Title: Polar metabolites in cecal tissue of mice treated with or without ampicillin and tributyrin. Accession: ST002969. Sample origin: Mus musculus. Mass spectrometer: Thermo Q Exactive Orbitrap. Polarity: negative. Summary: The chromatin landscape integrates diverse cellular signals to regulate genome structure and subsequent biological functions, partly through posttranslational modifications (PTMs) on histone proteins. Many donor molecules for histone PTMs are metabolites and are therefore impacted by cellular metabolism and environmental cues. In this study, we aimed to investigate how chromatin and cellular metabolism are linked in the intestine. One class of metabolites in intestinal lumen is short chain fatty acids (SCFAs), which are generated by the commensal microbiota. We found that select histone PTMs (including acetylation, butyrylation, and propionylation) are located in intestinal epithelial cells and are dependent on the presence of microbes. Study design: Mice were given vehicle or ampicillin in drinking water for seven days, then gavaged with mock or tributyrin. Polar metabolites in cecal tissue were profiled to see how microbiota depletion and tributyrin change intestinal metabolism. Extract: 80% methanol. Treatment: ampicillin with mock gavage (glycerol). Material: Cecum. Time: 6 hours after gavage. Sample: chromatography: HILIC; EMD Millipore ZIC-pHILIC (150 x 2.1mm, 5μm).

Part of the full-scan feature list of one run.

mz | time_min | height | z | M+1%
112.023 | 24.79 | 7.2e4 | - | -
118.051 | 24.82 | 8.0e4 | - | -
130.984 | 24.92 | 1.0e5 | - | -
114.988 | 24.95 | 4.0e4 | - | -
135.031 | 24.99 | 3.9e4 | - | -
98.025 | 25.12 | 1.0e5 | - | -
103.040 | 25.15 | 1.3e5 | - | -
117.056 | 25.25 | 4.1e4 | - | -
73.008 | 25.28 | 5.5e4 | - | -
129.019 | 25.35 | 5.9e4 | - | -
174.956 | 25.38 | 2.0e5 | - | -
119.035 | 25.38 | 4.1e4 | - | -
73.007 | 25.42 | 7.7e4 | - | -
127.015 | 25.42 | 7.0e4 | - | -
83.025 | 25.55 | 1.6e5 | - | -
126.031 | 25.55 | 1.6e5 | - | -
145.062 | 25.55 | 6.2e4 | - | -
107.036 | 25.55 | 5.3e4 | - | -
240.893 | 25.65 | 3.9e4 | - | -
73.008 | 25.85 | 6.2e4 | - | -
118.966 | 25.85 | 4.2e4 | - | -
73.007 | 25.92 | 6.1e4 | - | -
226.966 | 26.02 | 1.2e5 | 1 | 14
135.031 | 26.12 | 3.7e4 | - | -
206.973 | 26.15 | 1.2e5 | - | -
131.035 | 26.15 | 4.0e4 | - | -
150.983 | 26.22 | 3.0e5 | - | -
126.031 | 26.22 | 1.6e5 | - | -
122.988 | 26.22 | 1.2e5 | - | -
250.948 | 26.22 | 3.5e4 | - | -
256.086 | 26.25 | 7.8e4 | 1 | 12
112.052 | 26.28 | 1.5e5 | - | -
73.008 | 26.28 | 7.6e4 | - | -
106.041 | 26.32 | 3.3e5 | 1 | 4
83.025 | 26.32 | 1.8e5 | - | -
136.052 | 26.32 | 5.1e4 | - | -
129.039 | 26.35 | 4.1e4 | - | -
95.025 | 26.42 | 5.1e4 | - | -
228.959 | 26.55 | 5.8e4 | - | -
100.004 | 26.58 | 5.8e4 | - | -
